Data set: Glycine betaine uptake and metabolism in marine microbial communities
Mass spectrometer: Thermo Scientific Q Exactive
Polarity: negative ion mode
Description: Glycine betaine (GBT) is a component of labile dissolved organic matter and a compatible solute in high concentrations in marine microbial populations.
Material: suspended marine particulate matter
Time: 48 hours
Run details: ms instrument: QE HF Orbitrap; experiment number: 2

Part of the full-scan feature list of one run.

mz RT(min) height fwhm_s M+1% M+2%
138.0186 5.95 2.0e5 192 - -
123.9009 5.98 1.3e5 26 - -
114.9350 5.99 5.1e5 5 - -
61.0019 6.01 5.6e5 6 - -
61.0045 6.01 2.3e5 15 - -
87.0076 6.01 1.2e5 12 - -
65.0133 6.02 9.3e5 4 - -
92.0242 6.02 7.7e5 4 - -
145.0509 6.02 6.6e5 9 - -
82.0286 6.02 6.3e5 4 - -
68.0130 6.02 6.1e5 6 - -
81.0445 6.02 4.9e5 11 - -
95.0239 6.02 3.8e5 5 - -
99.0188 6.02 3.2e5 5 - -
108.0191 6.02 2.2e5 11 - -
111.0188 6.02 2.1e5 36 - -
135.0658 6.02 2.0e5 5 - -
88.0028 6.02 1.2e5 12 - -
120.0556 6.04 7.0e5 4 - -
121.0508 6.04 6.6e5 4 - -
130.0400 6.04 4.9e5 6 - -
171.0668 6.04 4.6e5 5 - -
105.0446 6.04 4.5e5 8 - -
163.0616 6.04 4.5e5 4 - -
118.0399 6.04 4.3e5 12 - -
136.0505 6.04 4.1e5 6 - -
189.0776 6.04 2.8e5 5 - -
146.0714 6.04 2.4e5 14 - -
110.0348 6.04 2.3e5 13 - -
173.0824 6.04 2.3e5 9 - -
172.0621 6.04 2.0e5 5 - -
60.9566 6.07 3.5e5 63 - -
92.0494 6.07 1.6e5 43 - -
135.0554 6.07 1.0e5 8 - -
121.0397 6.07 9.7e4 8 - -
114.9351 6.08 7.2e5 8 - -
115.0753 6.08 5.1e5 96 - -
243.0621 6.08 1.6e5 14 - -
60.9736 6.10 1.6e5 11 - -
100.0392 6.10 1.5e5 34 - -
61.0173 6.11 5.6e5 10 - -
111.0552 6.11 4.3e5 15 - -
134.0349 6.11 4.1e5 15 - -
108.0555 6.11 1.9e5 19 - -
325.1844 6.11 1.6e5 15 - -
161.0825 6.11 1.4e5 10 - -
74.0234 6.11 1.4e5 27 - -
61.0167 6.14 9.3e5 6 - -
61.9984 6.14 2.0e5 11 - -
172.9572 6.14 1.5e5 8 - -
93.0082 6.19 1.9e5 8 - -
115.0390 6.19 1.4e5 14 - -
112.9981 6.20 1.6e5 62 - -
61.0017 6.22 5.7e5 4 - -
126.9969 6.22 2.5e5 7 - -
61.0101 6.22 1.8e5 14 - -
311.1690 6.25 1.6e5 37 - -
227.8983 6.28 1.5e5 9 - -
61.0038 6.29 6.1e5 6 - -
61.0047 6.29 4.3e5 6 - -
96.9762 6.31 1.4e5 28 - -
126.9969 6.32 4.6e5 6 - -
72.0079 6.32 1.8e5 40 - -
239.1398 6.32 1.4e5 23 - -
172.9573 6.32 1.2e5 6 - -
141.0004 6.34 1.2e5 13 - -
61.0270 6.36 3.0e5 27 - -
60.8695 6.37 6.2e5 16 - -
126.9970 6.40 7.9e5 9 - -
114.9351 6.40 6.3e5 17 - -
61.0021 6.40 4.2e5 9 - -
61.0032 6.40 2.8e5 5 - -
61.0077 6.40 1.6e5 17 - -
60.9571 6.43 2.3e5 8 - -
105.0446 6.45 9.1e5 5 - -
118.0399 6.45 8.8e5 6 - -
159.0667 6.45 8.2e5 7 - -
92.0242 6.45 8.1e5 3 - -
121.0508 6.45 7.8e5 6 - -
123.0552 6.45 7.8e5 5 - -
148.0507 6.45 7.4e5 6 - -
134.0349 6.45 7.3e5 5 - -
147.0666 6.45 7.1e5 6 - -
136.0505 6.45 6.8e5 5 - -
163.0616 6.45 6.5e5 5 - -
150.0663 6.45 6.5e5 5 - -
186.0778 6.45 5.9e5 6 - -
144.0557 6.45 5.1e5 6 - -
110.0347 6.45 4.6e5 7 - -
138.0663 6.45 4.3e5 6 - -
189.0775 6.45 4.2e5 8 - -
173.0824 6.45 4.1e5 6 - -
162.0663 6.45 3.7e5 5 - -
96.0555 6.45 3.7e5 7 - -
177.0773 6.45 3.7e5 7 - -
124.0505 6.45 3.1e5 5 - -
225.0889 6.45 3.0e5 5 - -
135.0665 6.45 3.0e5 6 - -
162.0776 6.45 2.7e5 8 - -
108.0191 6.45 2.2e5 8 - -
